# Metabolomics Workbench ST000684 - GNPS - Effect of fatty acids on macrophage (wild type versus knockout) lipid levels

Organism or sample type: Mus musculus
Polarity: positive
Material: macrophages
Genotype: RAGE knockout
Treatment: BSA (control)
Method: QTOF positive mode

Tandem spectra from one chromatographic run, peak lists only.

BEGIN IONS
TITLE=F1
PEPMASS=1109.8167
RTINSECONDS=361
1109.8269 63
756.5422 8
755.5604 36
755.5300 29
754.5908 5
754.5336 100
754.4899 6
734.5526 5
733.5574 59
732.5586 94
696.4587 6
695.4700 7
572.4709 5
571.4626 9
184.0736 12
END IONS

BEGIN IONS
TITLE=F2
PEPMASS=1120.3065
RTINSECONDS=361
1120.3000 60
806.5683 11
755.5552 5
755.5318 28
754.5396 100
732.5650 4
727.5764 6
695.4594 13
571.4790 5
END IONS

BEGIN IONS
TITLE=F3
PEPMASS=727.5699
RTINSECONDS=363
727.5698 100
668.4978 24
586.4913 18
585.4847 2
544.5052 12
299.2575 1
END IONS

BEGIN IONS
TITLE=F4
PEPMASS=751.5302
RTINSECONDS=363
751.5365 100
733.5630 2
732.5775 1
611.5034 2
579.5244 2
566.5241 27
565.5217 3
478.3248 1
476.3138 3
391.2791 8
390.2771 8
362.2794 5
361.2751 4
341.3046 15
313.2750 15
184.0725 3
END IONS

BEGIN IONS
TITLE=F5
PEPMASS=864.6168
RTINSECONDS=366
806.5714 100
723.5413 16
679.5673 67
604.5328 5
587.5469 6
540.5344 22
522.5272 9
184.0727 12
END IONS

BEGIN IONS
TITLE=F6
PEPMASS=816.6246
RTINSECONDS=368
758.5671 100
627.5319 41
184.0725 17
END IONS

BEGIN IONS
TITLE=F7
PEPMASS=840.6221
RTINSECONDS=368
782.5692 71
655.5568 100
654.5518 20
653.5488 12
184.0728 8
END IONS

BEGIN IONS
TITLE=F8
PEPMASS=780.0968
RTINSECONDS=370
763.5479 4
760.5797 24
759.5769 37
758.5701 26
722.5574 11
721.4785 100
639.5362 13
597.4845 75
591.5322 49
575.5007 17
184.0738 28
146.9818 7
END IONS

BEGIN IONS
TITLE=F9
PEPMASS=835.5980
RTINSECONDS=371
835.6002 100
651.5327 20
650.5206 2
186.0778 1
185.0760 3
184.0731 13
END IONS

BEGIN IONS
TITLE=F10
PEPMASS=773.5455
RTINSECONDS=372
773.5342 100
765.5261 1
721.5632 5
720.5563 5
632.5115 10
549.4857 3
509.2870 1
508.2860 1
389.2646 7
388.2607 8
386.2766 17
385.2748 13
184.0729 4
END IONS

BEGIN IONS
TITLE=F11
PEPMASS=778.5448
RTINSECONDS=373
758.5745 12
732.5535 6
720.5516 100
637.5186 74
623.5018 19
593.5402 55
592.5422 10
591.5324 5
342.3103 7
341.3036 7
340.2946 6
339.2885 7
184.0731 40
END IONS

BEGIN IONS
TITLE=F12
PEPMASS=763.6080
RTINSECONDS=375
623.5038 100
578.5218 58
577.5178 6
END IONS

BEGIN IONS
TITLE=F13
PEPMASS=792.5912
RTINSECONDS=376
792.5828 100
651.5259 38
650.5236 5
649.5170 3
184.0733 18
END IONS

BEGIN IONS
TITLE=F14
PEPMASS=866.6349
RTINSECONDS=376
866.6323 61
808.5853 100
184.0734 15
END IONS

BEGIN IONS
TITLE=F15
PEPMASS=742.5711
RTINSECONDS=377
601.5096 100
600.5083 23
599.5046 15
315.2808 5
314.2781 9
313.2742 7
184.0733 4
END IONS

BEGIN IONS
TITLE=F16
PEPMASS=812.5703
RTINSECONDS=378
627.5350 100
341.3053 10
END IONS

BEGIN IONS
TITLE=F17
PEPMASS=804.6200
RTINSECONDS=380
804.6133 37
746.5705 100
184.0727 15
END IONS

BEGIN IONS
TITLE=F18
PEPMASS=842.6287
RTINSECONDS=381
842.6279 100
784.5867 36
184.0729 16
END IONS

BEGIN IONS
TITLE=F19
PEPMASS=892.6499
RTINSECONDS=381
892.6470 100
834.6024 98
184.0734 17
END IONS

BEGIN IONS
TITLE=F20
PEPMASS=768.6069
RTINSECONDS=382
751.5491 9
627.5253 62
626.5240 11
625.5200 8
579.5337 100
184.0737 4
END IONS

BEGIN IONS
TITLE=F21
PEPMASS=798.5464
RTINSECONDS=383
657.5305 7
613.5547 100
414.2787 6
385.2751 12
186.0768 4
185.0761 11
184.0730 48
END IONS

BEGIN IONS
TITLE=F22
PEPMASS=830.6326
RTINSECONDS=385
772.5830 100
771.5056 12
647.5059 11
184.0728 19
END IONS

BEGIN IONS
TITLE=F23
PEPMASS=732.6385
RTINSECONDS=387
714.5983 8
185.0764 25
184.0730 100
END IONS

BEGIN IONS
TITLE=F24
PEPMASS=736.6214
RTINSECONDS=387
734.2273 12
186.0772 39
185.0753 61
184.0727 100
125.0000 8
END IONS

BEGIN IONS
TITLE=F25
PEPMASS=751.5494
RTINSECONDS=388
751.5412 100
734.5671 4
610.5205 12
579.5342 68
388.2833 9
387.2815 15
386.2778 13
385.2748 5
366.2655 7
365.2650 7
364.2600 4
185.0763 3
184.0730 14
END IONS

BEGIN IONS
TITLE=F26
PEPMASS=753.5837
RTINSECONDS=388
751.6354 5
714.4543 5
713.4390 7
694.5242 38
694.4943 8
640.2828 5
640.2551 7
625.9204 10
625.4216 22
613.5190 31
612.5142 26
581.5385 50
581.2084 7
580.5364 6
579.5192 6
570.5222 31
552.5010 5
551.5021 25
479.3303 18
478.3297 100
478.2604 6
419.2591 6
366.2780 5
184.0737 6
END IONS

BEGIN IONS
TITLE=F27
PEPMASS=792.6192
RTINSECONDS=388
734.5706 41
651.5343 100
607.5576 24
606.5529 5
184.0732 15
END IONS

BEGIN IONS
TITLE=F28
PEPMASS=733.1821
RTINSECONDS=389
186.0781 9
185.0762 32
184.0740 100
END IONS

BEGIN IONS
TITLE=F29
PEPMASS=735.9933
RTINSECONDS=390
186.0780 12
185.0758 41
184.0731 100
125.0005 9
END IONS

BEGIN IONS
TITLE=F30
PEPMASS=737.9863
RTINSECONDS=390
597.5232 10
187.0820 7
186.0778 40
185.0766 47
184.0736 100
END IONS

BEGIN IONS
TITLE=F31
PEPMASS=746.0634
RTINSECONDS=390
735.5756 10
734.5717 12
186.0772 5
185.0766 16
184.0736 100
END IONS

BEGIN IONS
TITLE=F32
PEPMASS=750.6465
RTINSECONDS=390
732.5220 10
609.5176 53
608.5090 8
607.5089 4
510.2893 7
509.2842 7
387.2819 80
386.2786 100
385.2749 54
366.2685 25
365.2659 48
364.2625 36
280.2719 4
267.2878 4
184.0732 7
END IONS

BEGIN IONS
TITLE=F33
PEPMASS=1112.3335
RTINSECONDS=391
1112.3186 8
784.5692 5
760.5863 32
758.5674 6
757.5430 11
757.5182 8
756.6269 5
756.5464 100
748.5172 6
735.5720 36
734.5994 34
734.5698 70
732.5472 6
707.5726 6
697.4958 11
184.0737 15
END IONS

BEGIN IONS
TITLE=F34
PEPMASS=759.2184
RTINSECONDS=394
757.5467 5
756.5510 5
735.5847 6
734.5674 10
185.0781 18
184.0731 100
END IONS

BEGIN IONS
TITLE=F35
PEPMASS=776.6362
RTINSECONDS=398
758.5435 6
635.5359 100
591.5365 17
392.2837 15
391.2798 31
390.2774 20
387.2805 41
386.2776 61
385.2729 30
184.0733 12
END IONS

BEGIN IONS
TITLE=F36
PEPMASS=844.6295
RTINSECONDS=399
844.6404 41
786.6018 100
761.5869 5
184.0735 15
END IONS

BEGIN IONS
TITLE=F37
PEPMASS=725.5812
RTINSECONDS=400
723.2128 4
707.5214 14
584.5117 72
583.5088 7
485.2867 15
484.2830 10
439.3012 4
365.2649 70
364.2610 82
362.2774 100
361.2736 89
280.2719 6
279.2683 7
270.2296 5
269.2271 6
267.2881 6
266.2843 8
204.1828 5
203.1792 8
END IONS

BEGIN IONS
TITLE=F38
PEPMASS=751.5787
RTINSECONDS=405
749.1459 5
733.5376 16
611.5414 10
610.5288 100
609.5237 8
511.3013 7
485.2868 11
484.2834 9
391.2818 65
390.2780 70
388.2944 78
387.2910 60
365.2661 25
364.2624 34
362.2787 93
361.2751 86
293.3047 4
292.3006 5
269.2268 5
203.1801 6
184.0738 4
END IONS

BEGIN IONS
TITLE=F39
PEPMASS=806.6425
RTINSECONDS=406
786.6010 21
748.5852 100
719.5526 6
665.5502 49
651.5352 7
578.5261 4
184.0731 31
END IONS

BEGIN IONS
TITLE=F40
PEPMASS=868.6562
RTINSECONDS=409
868.6441 38
810.6032 100
683.5892 7
184.0726 11
END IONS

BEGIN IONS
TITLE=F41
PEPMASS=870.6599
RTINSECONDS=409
870.6609 100
812.6185 94
787.6071 4
184.0718 17
END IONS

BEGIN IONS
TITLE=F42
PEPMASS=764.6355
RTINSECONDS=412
762.1761 4
623.5389 36
579.5354 28
510.2993 5
389.3068 7
387.2907 83
378.2786 37
184.0737 100
END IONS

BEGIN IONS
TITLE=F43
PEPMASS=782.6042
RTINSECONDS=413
641.5496 100
627.5353 72
341.3073 6
184.0733 61
END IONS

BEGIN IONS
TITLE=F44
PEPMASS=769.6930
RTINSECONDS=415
630.1854 4
629.5571 16
628.5369 100
627.5344 31
342.3086 15
341.3046 15
END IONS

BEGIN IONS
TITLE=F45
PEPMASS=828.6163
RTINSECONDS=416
828.6176 100
770.5922 15
769.5623 5
768.5934 2
687.5916 22
655.5657 1
643.5689 10
629.5414 6
628.5346 5
627.5333 2
604.5356 15
603.5466 3
389.3045 1
315.2662 2
297.2537 1
184.0722 8
END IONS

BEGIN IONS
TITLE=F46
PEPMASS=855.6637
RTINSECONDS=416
797.6220 100
768.5477 96
714.6085 16
656.5684 6
627.5348 92
341.3052 7
184.0721 10
END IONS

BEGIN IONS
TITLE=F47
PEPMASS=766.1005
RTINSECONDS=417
723.4937 13
625.5377 100
624.5389 10
603.5349 6
581.5351 5
511.2985 4
405.2992 4
404.2958 5
389.2992 33
388.2945 59
387.2914 35
380.2838 11
379.2796 28
378.2786 16
362.2793 7
361.2713 7
184.0734 6
END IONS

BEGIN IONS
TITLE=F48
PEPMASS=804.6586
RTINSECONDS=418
804.6523 17
746.6061 100
184.0737 14
END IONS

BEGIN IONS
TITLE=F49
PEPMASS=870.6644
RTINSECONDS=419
870.6616 97
812.6178 100
685.6062 6
184.0737 16
END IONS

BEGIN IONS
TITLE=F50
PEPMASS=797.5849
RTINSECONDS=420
656.5624 100
655.5563 18
654.5539 23
185.0767 5
184.0738 59
END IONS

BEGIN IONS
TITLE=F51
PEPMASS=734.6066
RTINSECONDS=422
593.5416 86
592.5386 10
591.5361 9
184.0739 100
END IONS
